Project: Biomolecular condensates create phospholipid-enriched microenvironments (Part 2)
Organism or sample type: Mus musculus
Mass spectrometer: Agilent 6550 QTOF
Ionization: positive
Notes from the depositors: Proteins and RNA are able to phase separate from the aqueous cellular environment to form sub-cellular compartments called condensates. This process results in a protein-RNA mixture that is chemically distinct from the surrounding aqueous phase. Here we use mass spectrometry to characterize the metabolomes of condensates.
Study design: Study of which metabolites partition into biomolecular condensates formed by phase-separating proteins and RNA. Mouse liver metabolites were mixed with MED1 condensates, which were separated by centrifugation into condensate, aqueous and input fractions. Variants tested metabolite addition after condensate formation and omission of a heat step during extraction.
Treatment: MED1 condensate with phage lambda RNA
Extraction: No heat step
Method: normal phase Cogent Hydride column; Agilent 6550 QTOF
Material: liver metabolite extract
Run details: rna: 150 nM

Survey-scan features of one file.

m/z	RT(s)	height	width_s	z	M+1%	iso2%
387.2	91	7.4e5	6	1	23	4
404.2	91	3.2e5	6	1	26	5
480.3	91	8.5e4	5	1	29	-
410.4	91	7.5e4	6	1	35	-
409.3	91	6.9e4	6	1	29	-
319.3	91	6.8e4	5	1	24	-
445.3	91	6.8e4	10	1	29	-
432.2	91	6.4e4	11	1	29	-
533.3	91	6.3e4	5	-	-	-
266.2	91	4.7e4	9	-	-	-
498.3	91	4.5e4	5	1	37	-
256.3	91	4.1e4	6	-	-	-
172.1	91	3.7e4	7	-	-	-
105.1	91	3.5e4	7	-	-	-
334.3	92	1.2e5	7	1	34	-
348.3	92	1.1e5	5	1	28	-
386.3	92	1.0e5	4	-	-	-
412.4	92	7.2e4	7	1	27	-
109.1	92	3.7e4	17	-	-	-
414.3	93	3.4e5	5	1	3	6
415.3	93	9.4e4	6	1	23	13
448.4	93	6.0e4	4	-	-	-
397.3	93	5.8e4	5	1	38	25
335.3	93	3.9e4	9	-	-	-
370.3	94	5.1e5	7	1	27	-
368.3	94	3.2e5	9	1	27	-
400.3	94	1.2e5	5	1	25	-
384.3	94	8.5e4	12	-	-	-
298.3	94	7.7e4	6	-	-	-
350.3	95	2.3e5	9	1	28	-
256.2	95	1.8e5	5	-	-	-
394.4	95	1.1e5	5	1	33	-
296.3	95	7.4e4	5	-	-	-
492.4	95	5.4e4	3	-	-	-
297.2	95	5.0e4	4	1	27	-
428.4	95	4.6e4	13	1	28	-
402.3	95	4.6e4	6	1	29	-
283.2	95	4.2e4	9	1	31	-
377.3	95	3.9e4	5	-	-	-
372.3	96	3.2e5	6	1	22	-
280.3	96	7.3e4	7	-	-	-
382.3	96	4.0e4	13	1	41	-
97.1	96	3.9e4	21	-	-	-
458.3	97	5.8e5	4	1	27	5
386.3	97	1.9e5	9	1	26	10
347.2	97	3.4e4	6	-	-	-
444.3	98	1.3e5	4	-	-	-
382.0	98	1.0e5	13	1	14	-
420.3	98	5.4e4	5	-	-	-
283.1	98	4.6e4	8	-	-	-
401.2	98	4.5e4	6	-	-	-
286.2	98	4.4e4	7	-	-	-
355.0	98	4.3e4	10	-	-	-
384.0	98	4.0e4	13	-	-	-
438.4	99	2.2e5	5	1	27	-
272.2	99	6.9e4	6	1	19	-
502.4	100	3.9e5	4	1	42	-
214.2	100	1.9e5	5	1	14	-
279.1	100	1.3e5	4	-	-	-
59.1	100	9.6e4	9	-	-	-
654.3	100	7.8e4	13	1	40	-
388.3	100	7.3e4	7	-	-	-
424.4	100	6.2e4	5	1	36	-
258.2	100	4.5e4	7	-	-	-
240.2	100	3.8e4	7	-	-	-
251.0	101	5.1e5	10	1	2	-
181.0	101	2.7e5	4	-	-	-
488.4	101	1.9e5	3	-	-	-
362.1	101	1.0e5	6	1	15	-
200.2	101	6.4e4	4	-	-	-
239.1	101	6.0e4	3	-	-	-
453.4	101	5.4e4	4	-	-	-
546.4	102	3.1e5	3	-	-	-
526.4	102	2.7e5	3	-	-	-
532.4	102	1.7e5	3	-	-	-
468.4	102	8.1e4	3	-	-	-
512.4	102	7.0e4	3	-	-	-
437.4	102	6.9e4	6	-	-	-
596.5	102	6.8e4	3	1	40	-
258.2	102	5.6e4	10	-	-	-
510.4	102	4.1e4	4	-	-	-
496.4	102	3.8e4	5	-	-	-
359.3	102	3.6e4	7	-	-	-
533.3	103	1.6e6	4	1	27	8
315.1	103	6.4e5	6	1	13	-
516.3	103	4.4e5	4	1	30	-
210.1	103	2.3e5	3	-	-	-
570.5	103	2.2e5	4	-	-	-
554.3	103	2.2e5	4	-	-	-
531.3	103	9.9e4	4	-	-	-
216.2	103	8.8e4	5	-	-	-
634.5	103	7.1e4	4	-	-	-
556.4	103	5.8e4	4	-	-	-
538.3	103	4.1e4	4	-	-	-
343.3	103	3.8e4	13	-	-	-
480.3	104	1.1e6	5	1	26	25
498.3	104	6.0e5	5	1	31	8
462.3	104	2.5e5	5	1	28	27
264.1	104	1.1e5	34	-	-	-
514.3	104	1.1e5	4	-	-	-
